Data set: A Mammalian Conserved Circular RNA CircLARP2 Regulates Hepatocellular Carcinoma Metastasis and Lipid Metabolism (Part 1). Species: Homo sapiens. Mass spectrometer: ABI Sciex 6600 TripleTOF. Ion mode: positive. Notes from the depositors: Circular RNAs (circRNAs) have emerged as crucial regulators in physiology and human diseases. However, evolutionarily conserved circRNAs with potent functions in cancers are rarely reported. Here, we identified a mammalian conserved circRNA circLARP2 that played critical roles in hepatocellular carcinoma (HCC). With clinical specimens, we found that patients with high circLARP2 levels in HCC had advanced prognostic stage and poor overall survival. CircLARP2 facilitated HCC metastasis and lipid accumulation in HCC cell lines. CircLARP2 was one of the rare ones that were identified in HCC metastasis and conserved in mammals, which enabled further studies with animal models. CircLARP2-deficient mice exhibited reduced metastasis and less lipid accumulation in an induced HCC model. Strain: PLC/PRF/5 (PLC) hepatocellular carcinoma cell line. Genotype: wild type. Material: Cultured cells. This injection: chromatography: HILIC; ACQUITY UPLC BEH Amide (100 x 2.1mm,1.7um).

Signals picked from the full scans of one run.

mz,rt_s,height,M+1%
142.122,38,3.0e3,-
622.398,38,2.7e3,-
578.372,38,2.3e3,-
273.424,39,1.6e4,-
285.332,39,1.2e4,-
296.251,39,1.0e4,-
375.363,39,5.7e3,-
572.330,39,5.0e3,-
596.331,39,4.2e3,-
353.262,39,4.2e3,-
652.411,39,4.2e3,-
741.524,39,4.2e3,-
381.293,39,3.7e3,-
270.315,39,3.6e3,-
361.977,39,3.5e3,-
774.538,39,3.4e3,-
185.078,39,3.2e3,-
723.531,39,3.0e3,-
758.221,39,2.5e3,-
636.455,39,2.4e3,-
284.235,39,2.4e3,-
359.317,39,1.1e4,-
689.552,39,1.1e4,-
608.385,39,7.8e3,-
564.351,39,7.0e3,28
729.589,39,6.5e3,-
321.313,39,5.9e3,-
554.281,39,5.3e3,-
230.245,39,5.3e3,-
742.530,39,5.2e3,-
726.545,39,4.6e3,-
813.682,39,4.0e3,-
570.454,39,3.9e3,-
309.324,39,3.8e3,-
696.432,39,3.2e3,-
604.530,39,3.1e3,-
413.266,39,3.1e3,-
173.134,39,2.7e3,-
270.281,39,2.5e3,-
727.558,39,2.3e3,-
268.270,39,2.3e3,-
675.536,40,1.2e4,51
607.385,40,1.0e4,-
334.290,40,7.0e3,-
233.173,40,6.5e3,-
520.329,40,6.0e3,-
801.545,40,5.2e3,68
485.288,40,4.7e3,41
253.975,40,3.5e3,-
314.337,40,3.3e3,-
172.097,40,3.0e3,-
245.223,40,2.8e3,-
315.283,40,2.3e3,-
359.311,41,1.2e4,-
262.238,41,6.8e3,-
281.268,41,6.2e3,-
391.279,41,5.4e3,-
312.327,41,3.9e3,-
229.196,41,3.6e3,-
244.187,41,3.4e3,-
556.441,41,3.2e3,-
89.070,41,2.4e3,-
387.309,41,8.4e3,-
203.087,41,7.7e3,-
295.212,41,5.1e3,-
164.071,41,4.3e3,-
156.137,41,4.1e3,-
614.477,41,4.1e3,39
175.146,41,3.2e3,-
526.429,41,3.0e3,-
647.452,41,2.8e3,-
241.088,41,2.5e3,-
435.394,41,2.3e3,-
284.292,42,1.4e4,25
300.289,42,8.7e3,21
254.246,42,5.1e3,-
340.351,42,4.7e3,-
658.508,42,4.3e3,-
225.140,42,3.3e3,-
343.308,42,3.1e3,-
600.461,42,2.9e3,-
427.300,42,2.3e3,-
265.252,43,8.1e3,25
263.236,43,6.5e3,18
298.271,43,3.0e3,-
220.112,43,3.0e3,-
329.314,43,2.5e3,-
705.582,43,4.1e3,-
644.490,43,2.6e3,-
244.191,43,2.6e3,-
432.275,44,9.3e3,-
272.256,44,7.2e3,-
381.303,44,6.8e3,-
157.076,44,4.2e3,-
455.330,44,3.0e3,38
278.249,44,2.6e3,-
123.116,44,2.4e3,-
150.053,44,2.3e3,-
459.278,44,2.3e3,-
125.070,44,2.2e3,-
196.096,45,1.7e4,-
107.048,45,1.6e4,-
136.074,45,8.9e3,-
415.340,45,7.4e3,-
281.194,45,6.9e3,-
137.059,45,6.6e3,-
288.250,45,2.9e3,-
688.517,45,2.9e3,-
249.255,45,2.4e3,-
147.044,45,2.4e3,-
179.069,45,9.6e3,-
148.039,45,5.2e3,-
747.568,45,3.2e3,-
253.165,45,2.5e3,-
367.289,45,2.3e3,-
328.201,45,2.2e3,-
114.090,46,9.6e3,-
257.263,46,4.2e3,-
312.324,46,4.1e3,-
146.060,46,3.8e3,-
172.095,46,3.6e3,-
74.022,46,3.4e3,-
289.291,47,5.1e3,-
189.120,47,2.9e3,-
388.252,47,1.0e4,-
296.257,47,3.9e3,-
744.548,47,3.1e3,-
796.520,47,3.0e3,60
398.435,47,2.5e3,-
400.376,47,2.5e3,-
750.530,47,2.3e3,-
171.136,48,5.0e3,-
315.106,48,3.8e3,-
104.070,49,7.6e3,-
267.179,49,7.4e3,-
286.308,49,6.7e3,-
347.227,49,3.7e3,-
139.111,49,3.1e3,-
175.085,50,1.1e4,14
231.119,50,3.7e3,-
372.343,50,2.2e3,-
84.044,50,1.1e4,-
209.138,50,5.9e3,-
317.321,50,3.8e3,-
340.352,50,2.7e3,-
339.290,51,6.2e3,-
86.060,51,4.8e3,-
88.074,51,4.2e3,-
241.191,51,3.8e3,-
311.231,51,3.5e3,-
331.280,51,3.5e3,-
231.122,51,3.4e3,-
344.312,51,3.2e3,-
216.193,51,3.0e3,-
724.518,51,2.7e3,-
108.054,51,2.6e3,-
158.059,52,5.8e3,-
146.057,52,3.9e3,-
242.283,52,3.7e3,-
358.243,52,2.3e3,-
150.056,53,7.1e3,-
221.092,53,5.9e3,-
132.044,53,5.8e3,-
223.143,53,2.6e3,-
221.154,53,2.2e3,-
286.309,54,7.4e3,30
347.333,54,7.1e3,-
339.286,54,5.6e3,-
184.133,54,4.7e3,-
306.263,54,4.7e3,24
390.318,54,2.3e3,-
90.054,54,7.4e3,-
746.599,54,5.0e3,55
381.293,54,3.2e3,-
281.262,54,2.3e3,-
63.998,55,9.0e3,-
371.229,56,5.9e3,-
345.233,56,3.2e3,-
195.122,57,1.8e4,10
759.567,57,8.0e3,-
253.162,57,6.0e3,-
157.075,57,4.1e3,-
263.236,57,3.5e3,-
233.149,57,3.2e3,-
207.124,57,3.0e3,-
701.563,57,3.0e3,-
279.158,57,2.9e3,-
257.268,57,2.5e3,-
77.012,57,2.3e3,-
279.090,57,2.3e3,-
270.317,57,2.2e3,-
277.284,58,4.2e3,-
207.121,58,2.9e3,-
244.091,58,8.6e3,-
754.525,58,4.1e3,47
325.249,58,3.6e3,-
783.580,58,3.0e3,-
704.519,58,3.0e3,-
385.273,58,2.6e3,-
746.561,58,5.6e3,-
231.097,58,5.3e3,-
191.079,58,3.4e3,-
705.575,58,3.1e3,-
253.076,58,2.8e3,-
735.561,58,2.3e3,-
78.033,59,2.0e4,6
122.680,59,1.5e4,-
746.599,59,4.5e3,-
108.056,59,3.6e3,-
314.336,59,3.4e3,-
744.548,59,3.1e3,-
265.066,59,2.9e3,-
718.532,59,2.8e3,-
724.531,59,2.5e3,-
175.087,60,9.6e3,-
770.499,60,3.1e3,-
766.565,60,2.6e3,-
106.029,60,7.5e3,-
105.045,60,7.1e3,-
83.910,60,6.8e3,-
173.071,60,5.4e3,-
367.127,60,4.6e3,-
325.243,60,4.0e3,-
192.158,60,3.6e3,-
89.057,60,3.1e3,-
818.605,60,2.8e3,-
96.044,61,1.1e4,-
151.095,61,7.9e3,-
106.027,61,7.8e3,-
256.172,61,5.0e3,-
301.201,61,3.5e3,-
381.306,61,3.2e3,-
201.159,62,1.8e4,17
363.326,62,5.7e3,-
192.161,62,3.7e3,-
775.597,62,2.6e3,-
300.289,62,2.5e3,-
312.359,62,2.5e3,-
116.069,62,1.4e4,-
258.279,62,1.2e4,-
223.140,62,6.3e3,-
745.545,62,2.2e3,-
219.175,63,2.9e3,-
705.582,63,2.7e3,-
433.286,63,2.4e3,-
257.101,64,3.7e3,-
146.059,64,3.5e3,-
768.575,64,3.0e3,-
329.111,64,2.5e3,-
174.076,64,2.5e3,-
184.131,64,1.3e4,15
145.075,64,5.3e3,-
328.201,64,5.2e3,-
248.246,64,4.2e3,-
82.052,64,3.8e3,-
256.175,65,4.5e3,-
706.531,65,3.6e3,-
513.529,65,2.5e3,-
133.086,66,1.2e4,-
476.305,66,3.9e3,-
279.091,66,2.6e3,-
277.101,66,2.6e3,-
259.279,66,2.4e3,-
261.129,66,1.4e4,14
354.334,66,4.3e3,-
205.083,66,2.9e3,-
60.044,67,8.7e3,-
177.111,67,7.1e3,-
400.375,67,3.4e3,32
125.070,67,3.1e3,-
285.180,68,2.8e3,-
357.067,68,2.3e3,-
404.333,68,2.7e3,30
402.389,68,2.4e3,38
746.597,70,3.6e3,-
321.130,70,3.4e3,32
329.316,70,3.2e3,-
398.432,70,3.0e3,-
85.909,70,2.8e3,-
358.975,70,2.4e3,-
374.361,71,1.7e4,30
175.086,71,8.8e3,11
339.345,71,5.2e3,-
220.105,71,2.7e3,-
774.589,71,2.4e3,-
301.369,72,4.7e3,-
285.096,72,5.1e3,-
115.049,72,2.9e3,-
98.023,72,2.6e3,-
718.530,72,2.4e3,-
306.155,72,2.3e3,-
305.156,73,1.8e4,-
233.175,73,4.7e3,-
115.052,73,3.7e3,-
178.113,73,3.0e3,-
68.049,73,3.0e3,-
174.078,73,2.4e3,-
170.070,73,2.4e3,-
301.207,74,7.9e3,-
389.255,74,6.5e3,-
286.311,74,4.4e3,-
808.580,74,3.9e3,-
313.275,74,2.9e3,-
243.084,74,2.8e3,-
789.610,74,2.6e3,-
814.618,74,2.3e3,-
71.069,74,5.1e3,-
284.327,74,5.0e3,-
112.056,74,3.6e3,-
173.073,74,3.4e3,-
372.343,74,2.8e3,-
610.179,74,2.8e3,-
772.579,74,2.8e3,-
766.562,74,2.4e3,-
577.513,74,2.3e3,-
149.022,75,7.9e3,-
321.126,75,4.4e3,-
272.261,75,3.8e3,-
284.292,75,3.7e3,-
339.341,75,6.3e3,-
233.171,75,5.6e3,-
248.244,75,4.4e3,-
393.208,75,3.3e3,-
363.330,75,3.3e3,-
555.525,75,3.0e3,-
744.546,75,2.9e3,-
270.279,75,2.6e3,-
536.160,75,2.3e3,-
256.261,76,1.2e4,-
296.255,76,9.3e3,-
116.069,76,4.2e3,-
748.547,76,3.2e3,-
364.256,76,3.1e3,-
477.302,76,3.0e3,-
273.426,77,1.6e4,-
390.355,77,1.1e4,-
218.091,77,9.6e3,-
228.230,77,3.3e3,-
317.324,77,2.6e3,-
131.089,78,1.8e4,-
432.281,78,1.7e4,-
263.241,78,7.3e3,-
231.253,78,3.7e3,-
111.091,78,3.0e3,-
372.347,78,2.9e3,-
257.264,78,2.8e3,-
768.546,78,2.3e3,-
296.252,79,7.1e3,-
149.022,79,6.8e3,-
784.584,79,4.6e3,-
701.552,79,3.4e3,57
332.336,79,2.9e3,-
255.160,79,2.8e3,-
227.174,79,2.6e3,-
349.182,79,7.8e3,-
211.107,79,7.7e3,-
82.053,79,3.6e3,-
226.178,79,3.0e3,-
292.273,79,2.8e3,-
780.552,79,2.7e3,-
283.279,79,2.4e3,-
792.545,79,2.3e3,-
286.306,80,6.1e3,-
339.340,80,5.0e3,-
260.258,80,4.2e3,-
310.309,80,3.5e3,-
346.231,80,3.4e3,-
329.203,80,3.1e3,-
704.522,80,2.8e3,-
780.543,80,2.6e3,-
82.051,80,2.5e3,-
217.106,80,2.3e3,-
772.614,80,2.2e3,-
231.249,81,4.4e3,-
245.483,81,4.2e3,-
83.058,81,4.0e3,-
81.044,81,3.1e3,-
279.156,81,2.7e3,-
242.282,81,2.4e3,-
313.271,81,2.3e3,-
363.326,82,8.5e3,19
356.068,82,5.0e3,36
226.181,82,2.6e3,-
272.255,82,2.3e3,-
758.560,83,1.2e4,-
365.153,83,3.5e3,-
83.062,83,2.3e3,-
294.116,83,2.3e3,-
347.330,84,5.2e3,-
564.353,84,2.7e3,-
147.075,86,7.4e3,-
312.359,86,3.7e3,-
256.264,86,3.3e3,27
168.064,87,1.8e4,10
291.273,87,1.5e4,-
107.049,87,1.0e4,-
744.578,87,4.5e3,-
233.170,87,4.0e3,-
72.044,87,3.1e3,-
368.132,87,2.8e3,-
